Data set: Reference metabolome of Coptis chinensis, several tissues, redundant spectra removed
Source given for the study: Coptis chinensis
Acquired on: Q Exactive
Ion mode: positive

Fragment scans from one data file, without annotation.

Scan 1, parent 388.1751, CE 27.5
strong (>30%): 58.0661 222.1125 388.1765
medium (5-30%): 190.0865 204.1019 206.1178 208.0967
weak (<5%): 189.0782 207.0889

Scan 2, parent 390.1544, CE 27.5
strong (>30%): 58.0661 390.1546
weak (<5%): 327.0864

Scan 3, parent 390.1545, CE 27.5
strong (>30%): 58.0661 390.1550
medium (5-30%): 327.0863
weak (<5%): 84.0815 372.0712

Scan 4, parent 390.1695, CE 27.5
strong (>30%): 390.1697
medium (5-30%): 318.0760 333.0994 346.1075 360.0864 374.1020 375.1104
weak (<5%): 319.1205 332.0927 347.1155 358.1083 362.1749

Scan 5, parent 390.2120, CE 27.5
strong (>30%): 121.0650 138.0914
medium (5-30%): 58.0661

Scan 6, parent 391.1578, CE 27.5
strong (>30%): 270.0839 346.1001 391.1578
medium (5-30%): 58.0661 243.0644 244.0682 254.0565 255.0603 269.0805 286.0789 296.0631 331.0767
weak (<5%): 59.0693 238.0589 242.0892 258.0853 271.0586 272.0632 285.0751 330.0733 345.0963

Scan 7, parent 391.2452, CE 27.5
strong (>30%): 391.2455
weak (<5%): 149.0236

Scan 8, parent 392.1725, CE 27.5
strong (>30%): 189.0054 351.1466 369.1569
medium (5-30%): 86.0973 95.9432 130.9996 140.9848 155.0003 157.0159 169.0016 169.0158 171.0311 173.0105 174.9899 185.0115 195.0311 199.0266 201.0048 392.1704

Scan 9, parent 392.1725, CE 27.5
strong (>30%): 189.0054 351.1466 369.1569
medium (5-30%): 86.0973 95.9432 130.9996 140.9848 155.0003 157.0159 169.0016 169.0158 171.0311 173.0105 174.9899 185.0115 195.0311 199.0266 201.0048 392.1704

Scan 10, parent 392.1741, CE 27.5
strong (>30%): 351.1474 369.1577
medium (5-30%): 87.0558 133.0610 307.1583 325.1692 333.1367 351.1839 375.2353 387.1690
weak (<5%): 81.0705 88.0400 93.0705 119.0863 333.1718 343.1775 369.2040

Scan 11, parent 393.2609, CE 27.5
strong (>30%): 393.2610
weak (<5%): 57.0708 71.0865 98.9846 155.0103

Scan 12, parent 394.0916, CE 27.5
strong (>30%): 394.0918
medium (5-30%): 307.0835 310.0711 366.0970

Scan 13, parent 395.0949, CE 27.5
strong (>30%): 395.0948
weak (<5%): 95.9704 104.0712 116.0708 143.0192 166.2155 169.0345 277.2365 289.2348

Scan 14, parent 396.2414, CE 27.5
strong (>30%): 354.2296 396.2410
medium (5-30%): 138.1288 159.1712 192.8196 197.1401 218.0121 246.1030 270.0990 326.0307 336.2213 341.9775 352.2143

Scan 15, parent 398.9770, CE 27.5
strong (>30%): 245.0508 270.0381 272.0168 376.0646
medium (5-30%): 58.0003 60.0454 61.0295 63.0507 176.0919 218.0429 246.0365 285.9747 288.0487 290.0288 297.0099 316.0061 334.0149 334.0514 352.9063

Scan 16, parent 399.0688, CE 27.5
strong (>30%): 399.0691
medium (5-30%): 237.1531
weak (<5%): 50.9846 51.0048 140.8819 148.9328 236.1506

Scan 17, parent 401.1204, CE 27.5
strong (>30%): 401.1187
weak (<5%): 58.0658 66.0111 86.0058 115.0160 131.0636 172.9790

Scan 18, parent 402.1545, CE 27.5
strong (>30%): 313.0941 328.1179 402.1569
medium (5-30%): 282.1123 326.1009 352.0805 370.0916
weak (<5%): 161.0603 213.0797 267.0903 280.0982 284.0930 294.0778 308.0931 312.0891 324.0886 327.1138 340.0821 355.1145 384.1453

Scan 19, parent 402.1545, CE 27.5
strong (>30%): 313.0941 328.1179 402.1569
medium (5-30%): 282.1123 326.1009 352.0805 370.0916
weak (<5%): 161.0603 213.0797 267.0903 280.0982 284.0930 294.0778 308.0931 312.0891 324.0886 327.1138 340.0821 355.1145 384.1453

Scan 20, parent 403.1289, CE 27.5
strong (>30%): 320.0917
weak (<5%): 292.0975

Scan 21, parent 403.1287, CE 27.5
strong (>30%): 320.0917
weak (<5%): 292.0960

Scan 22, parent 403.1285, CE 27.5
strong (>30%): 320.0918
weak (<5%): 292.0966

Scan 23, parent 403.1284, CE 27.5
strong (>30%): 320.0916
weak (<5%): 292.0963

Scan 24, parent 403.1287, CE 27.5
strong (>30%): 320.0917
weak (<5%): 292.0966

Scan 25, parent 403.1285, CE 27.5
strong (>30%): 320.0916
weak (<5%): 292.0961

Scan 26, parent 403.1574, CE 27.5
strong (>30%): 403.1575
weak (<5%): 58.0660 83.0498 145.0284 177.0554

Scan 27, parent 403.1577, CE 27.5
strong (>30%): 403.1578
medium (5-30%): 287.1101
weak (<5%): 59.0501 86.0972 178.1873 283.1154 327.1047 329.1212

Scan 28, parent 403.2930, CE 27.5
strong (>30%): 403.2933
weak (<5%): 67.0551 233.7785

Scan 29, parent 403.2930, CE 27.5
strong (>30%): 403.2933
weak (<5%): 67.0551 233.7785

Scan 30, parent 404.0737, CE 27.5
strong (>30%): 322.1078 404.0703
medium (5-30%): 238.2885 340.9141 382.1091

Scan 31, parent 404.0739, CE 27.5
strong (>30%): 322.1073 404.0708
medium (5-30%): 374.0609
weak (<5%): 95.0860 141.9856 153.9431 180.0489 336.1195 350.0663

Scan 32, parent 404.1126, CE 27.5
strong (>30%): 320.0918 404.1125
weak (<5%): 58.0661 292.0965

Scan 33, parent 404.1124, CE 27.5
strong (>30%): 320.0917 404.1126
medium (5-30%): 321.0952
weak (<5%): 292.0966

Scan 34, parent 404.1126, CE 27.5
strong (>30%): 320.0918 404.1125
weak (<5%): 58.0661 292.0965

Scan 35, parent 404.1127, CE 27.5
strong (>30%): 320.0916 404.1124
medium (5-30%): 58.0661 147.1168 207.1378
weak (<5%): 105.0708 119.0859 189.1273 216.0663 269.0807 292.0965 354.1344 386.1598

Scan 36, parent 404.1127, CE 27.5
strong (>30%): 343.0840 360.0865 404.1107
medium (5-30%): 342.0766 346.0703 358.0706 361.0940 374.0656 386.1028 389.0895
weak (<5%): 314.0807 315.0872 320.0905 345.0624 371.0779 372.0859 388.0776

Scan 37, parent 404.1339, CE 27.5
strong (>30%): 58.0661
medium (5-30%): 316.1175

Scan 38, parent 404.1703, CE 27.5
strong (>30%): 58.0661 315.1104 330.1335 404.1742
medium (5-30%): 207.0655 225.0756 316.1190
weak (<5%): 121.0646 122.0687 175.0394 281.1054 284.0928 300.0858 386.1567

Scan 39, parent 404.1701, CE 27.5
strong (>30%): 58.0661 404.1711
medium (5-30%): 72.0452 256.0960 267.0652 281.0805 299.0905 327.0863 372.1433
weak (<5%): 199.0759 205.1101 229.1106 239.0708 287.0926 298.1071 329.0974 330.1331

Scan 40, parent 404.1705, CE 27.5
strong (>30%): 58.0661 404.1655
medium (5-30%): 282.0761 316.1181
weak (<5%): 254.0802 284.0914 298.0710 310.0705 326.0667 341.1012

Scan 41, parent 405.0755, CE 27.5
strong (>30%): 359.0437 377.0544
medium (5-30%): 270.1771 323.0212 341.0332 382.0563
weak (<5%): 81.0706 352.2568

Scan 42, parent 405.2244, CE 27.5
strong (>30%): 405.2259
medium (5-30%): 337.1245
weak (<5%): 55.0552 67.0550 69.0401 76.9223 81.0707 83.0863 122.8893 128.1479 255.8488 273.2044 321.0967 322.1036 336.1226 376.7065 387.2740

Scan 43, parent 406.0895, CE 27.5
strong (>30%): 406.0886
medium (5-30%): 348.0851
weak (<5%): 63.0021 97.9175 167.0711 199.8985

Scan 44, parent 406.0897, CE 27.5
strong (>30%): 406.0866
medium (5-30%): 320.0891
weak (<5%): 167.0697 173.1669 243.8703 258.9702 341.0787 362.0947 390.0859 391.1389

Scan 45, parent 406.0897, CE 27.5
strong (>30%): 406.0866
medium (5-30%): 320.0891
weak (<5%): 167.0697 173.1669 243.8703 258.9702 341.0787 362.0947 390.0859 391.1389

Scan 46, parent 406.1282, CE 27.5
strong (>30%): 308.0916
medium (5-30%): 406.1285
weak (<5%): 280.0973

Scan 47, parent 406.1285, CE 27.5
strong (>30%): 406.1251
medium (5-30%): 143.0494 173.0595 201.0544 320.0898 344.0919 348.0844 373.0942 374.1370 376.1151 388.1185 391.0999
weak (<5%): 54.9128 96.0573 109.0918 206.0816 241.8272 324.1224 334.1055 336.1192 358.0688 362.0970 364.1157 372.0853 374.0960 390.0930

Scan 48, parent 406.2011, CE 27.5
strong (>30%): 336.1227 406.2049
medium (5-30%): 292.0964 320.0908 321.0994
weak (<5%): 190.0500 306.0752 348.0858 362.1017 374.1394

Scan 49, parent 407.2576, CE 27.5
strong (>30%): 407.2558
medium (5-30%): 67.0550 79.0549 81.0707 91.0549 93.0704 95.0857 105.0703 107.0859 119.0856 121.1014 131.0853 143.0856 145.1012 147.1169 157.1013 159.1159 169.1011 171.1170 173.1331 183.1170 195.1170 197.1329 207.1167 208.1247 209.1320 249.1642 389.2461

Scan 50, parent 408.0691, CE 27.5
strong (>30%): 408.0690
weak (<5%): 89.7268 134.5648 211.5380

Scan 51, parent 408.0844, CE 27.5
strong (>30%): 336.0872 380.0876 408.0838
medium (5-30%): 94.0746 259.0628 271.0630 320.0896 333.7794 367.1538
